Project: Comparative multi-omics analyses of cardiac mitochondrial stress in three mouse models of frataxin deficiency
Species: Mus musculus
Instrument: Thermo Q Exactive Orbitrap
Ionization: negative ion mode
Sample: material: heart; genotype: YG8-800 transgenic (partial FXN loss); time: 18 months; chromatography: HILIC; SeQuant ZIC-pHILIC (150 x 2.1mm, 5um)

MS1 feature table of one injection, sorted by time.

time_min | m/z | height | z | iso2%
14.11 | 235.046 | 6.3e4 | - | -
14.11 | 326.926 | 3.1e4 | - | -
14.11 | 403.555 | 2.7e4 | - | -
14.11 | 444.914 | 2.3e4 | - | -
14.11 | 325.519 | 2.2e4 | - | -
14.13 | 316.034 | 3.7e4 | - | -
14.13 | 161.009 | 2.5e4 | - | -
14.13 | 418.918 | 2.4e4 | - | -
14.13 | 197.895 | 2.1e4 | - | -
14.15 | 236.023 | 1.2e5 | - | -
14.15 | 240.018 | 7.0e4 | - | -
14.15 | 177.032 | 3.5e4 | - | -
14.15 | 202.072 | 2.9e4 | - | -
14.15 | 138.980 | 2.8e4 | - | -
14.15 | 236.903 | 2.2e4 | - | -
14.17 | 313.004 | 2.7e5 | 1 | -
14.17 | 246.062 | 2.3e5 | 1 | -
14.17 | 390.981 | 1.1e5 | 1 | -
14.17 | 198.918 | 4.2e4 | - | -
14.17 | 408.891 | 2.9e4 | - | -
14.17 | 254.034 | 2.6e4 | - | -
14.17 | 179.020 | 2.1e4 | - | -
14.19 | 274.872 | 8.2e4 | - | -
14.19 | 303.083 | 5.3e4 | - | -
14.19 | 468.958 | 2.0e4 | - | -
14.19 | 148.015 | 1.9e4 | - | -
14.22 | 312.008 | 7.1e4 | - | -
14.22 | 275.088 | 6.7e4 | - | -
14.22 | 221.984 | 4.1e4 | - | -
14.22 | 389.985 | 2.8e4 | - | -
14.22 | 100.988 | 2.3e4 | - | -
14.22 | 243.966 | 2.2e4 | - | -
14.24 | 588.075 | 1.1e5 | 1 | -
14.24 | 131.083 | 1.1e5 | - | -
14.24 | 312.891 | 4.5e4 | - | -
14.24 | 196.903 | 2.8e4 | - | -
14.24 | 401.060 | 2.0e4 | - | -
14.26 | 216.928 | 1.8e5 | - | -
14.26 | 252.924 | 1.6e5 | - | -
14.26 | 195.906 | 1.0e5 | - | -
